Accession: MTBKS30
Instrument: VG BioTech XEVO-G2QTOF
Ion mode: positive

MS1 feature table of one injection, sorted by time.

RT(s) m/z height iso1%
132 147.065 4.6e2 -
132 443.164 4.0e2 -
132 186.955 4.4e2 -
132 371.097 3.7e2 -
132 202.952 5.6e2 -
133 291.087 4.3e2 -
133 247.129 8.3e2 -
133 427.209 9.3e2 23
133 605.227 4.7e2 -
133 169.977 5.3e2 -
134 234.111 3.9e2 -
134 373.109 3.9e2 -
135 181.051 5.2e2 -
135 171.992 3.7e2 -
135 337.091 3.8e2 -
135 158.001 6.5e2 -
135 111.020 5.1e2 -
135 356.102 4.4e2 -
135 149.063 3.7e2 -
135 373.116 5.4e2 -
135 605.235 6.4e2 -
135 157.049 4.5e2 -
135 138.055 6.9e2 -
136 467.050 3.8e2 -
136 536.174 4.7e2 -
136 186.957 4.5e2 -
136 251.137 9.8e2 -
136 538.200 6.3e2 -
137 538.192 7.5e2 -
137 138.091 7.7e2 -
137 361.138 7.5e2 -
137 605.238 4.7e2 -
137 129.018 4.1e2 -
137 190.086 3.6e2 -
138 103.054 6.4e2 -
138 163.041 4.1e2 -
138 543.228 3.6e2 -
138 135.569 3.5e2 -
139 111.020 4.8e2 -
139 171.993 4.0e2 -
139 168.064 5.2e2 -
139 168.067 5.0e2 -
139 182.985 3.7e2 -
139 158.072 6.8e2 -
140 186.956 5.3e2 -
140 171.149 4.8e2 -
140 129.018 5.8e2 -
141 171.147 4.9e2 -
141 169.976 5.4e2 -
141 251.138 5.5e2 -
141 210.110 3.6e2 -
141 321.144 4.0e2 -
141 221.091 3.5e2 -
142 158.002 5.6e2 -
142 605.245 4.2e2 -
142 605.233 8.7e2 43
142 251.140 6.3e2 -
143 359.090 5.4e2 -
143 385.112 4.9e2 -
143 202.951 5.7e2 -
144 171.065 5.5e2 -
144 385.117 4.9e2 -
144 181.051 3.6e2 -
144 605.252 3.6e2 -
144 373.112 8.2e2 -
144 411.069 3.8e2 -
144 171.063 6.5e2 -
144 355.098 6.2e2 -
145 158.079 5.0e2 -
145 139.038 6.6e2 -
145 129.020 4.6e2 -
145 371.072 4.2e2 -
145 184.097 7.4e2 -
145 175.058 4.4e2 -
145 222.123 3.6e2 -
145 139.041 4.1e2 -
146 137.023 3.7e2 -
146 184.094 5.3e2 -
146 234.111 4.6e2 -
146 517.142 4.4e2 -
146 605.228 6.6e2 -
146 234.114 4.4e2 -
146 371.091 7.8e2 -
146 163.038 6.8e2 -
147 193.070 7.2e2 -
147 155.034 6.2e2 -
147 517.154 5.6e2 -
147 202.105 4.0e2 -
147 411.070 3.6e2 -
147 158.081 6.9e2 -
147 373.124 4.3e2 -
148 157.049 7.1e2 12
148 182.985 4.6e2 -
148 153.054 4.4e2 -
148 175.060 5.0e2 18
148 111.020 4.2e2 -
148 186.955 4.6e2 -
148 373.111 4.7e2 -
148 153.058 4.2e2 -
148 371.096 6.7e2 -
148 202.950 5.8e2 -
148 181.048 4.6e2 -
148 371.104 5.9e2 -
148 337.095 4.6e2 -
148 327.106 3.9e2 -
149 353.087 4.0e2 -
149 135.044 3.8e2 -
149 365.117 4.2e2 -
149 353.094 3.5e2 -
150 130.966 8.1e2 -
150 605.223 3.6e2 -
150 605.246 4.6e2 -
150 371.099 3.9e2 -
150 337.091 4.2e2 -
150 169.978 5.6e2 -
150 154.990 3.5e2 -
150 181.047 3.6e2 -
151 186.954 3.8e2 -
151 251.142 6.0e2 -
151 141.958 4.0e2 -
151 353.084 3.5e2 -
151 235.145 7.5e2 20
151 169.975 5.5e2 -
152 111.018 3.7e2 -
152 251.139 4.3e2 -
152 235.142 4.8e2 -
152 186.957 4.3e2 -
153 212.068 4.3e2 -
153 182.984 4.0e2 -
153 202.949 5.0e2 -
154 413.085 4.2e2 -
154 281.099 5.7e2 -
154 207.047 7.3e2 -
154 169.976 5.2e2 -
154 139.038 4.4e2 -
154 186.956 4.2e2 -
154 213.075 4.7e2 -
155 342.211 5.0e2 -
155 171.992 3.6e2 -
155 169.977 5.5e2 -
155 202.952 4.8e2 -
155 335.113 1.0e3 -
155 168.062 4.3e2 -
155 135.101 5.9e2 -
155 110.021 3.8e2 -
156 182.984 3.8e2 -
156 128.950 5.8e2 -
156 168.066 5.4e2 -
157 111.020 4.8e2 -
158 474.110 4.1e2 -
158 158.002 5.5e2 -
158 202.952 5.4e2 -
159 202.949 3.7e2 -
159 707.203 5.3e2 -
159 224.134 5.1e2 25
159 724.196 5.1e2 -
159 726.223 4.9e2 -
159 1417.405 3.7e2 -
159 724.181 4.4e2 -
159 137.059 9.6e2 12
159 266.161 4.9e2 -
159 745.146 3.8e2 -
159 736.658 5.2e2 -
159 726.212 4.6e2 -
159 735.149 6.0e2 107
159 1416.378 4.0e2 -
160 723.175 4.5e2 -
160 1089.757 4.2e2 93
160 734.647 3.9e2 -
160 736.154 7.6e2 34
160 1418.374 4.3e2 -
160 1417.422 4.8e2 -
160 1415.382 4.7e2 -
160 248.127 3.7e2 -
160 706.184 6.2e2 -
160 691.188 5.5e2 -
160 533.131 4.2e2 -
160 1415.365 9.6e2 45
160 736.141 5.3e2 -
160 745.133 4.6e2 -
160 723.186 4.2e2 -
160 735.650 8.0e2 -
160 142.087 6.7e2 -
160 224.129 3.9e2 -
160 164.042 7.4e2 -
160 205.122 5.6e2 -
160 1418.420 5.1e2 -
160 1417.373 9.4e2 -
160 337.093 4.1e2 23
160 1415.333 3.8e2 114
161 735.660 5.6e2 -
161 243.144 3.7e2 -
161 323.055 8.1e2 -
161 724.212 5.8e2 44
161 357.110 3.9e2 -
161 342.070 3.8e2 -
161 736.163 5.4e2 -
161 803.155 4.6e2 -
161 706.156 5.2e2 -
161 745.124 3.5e2 42
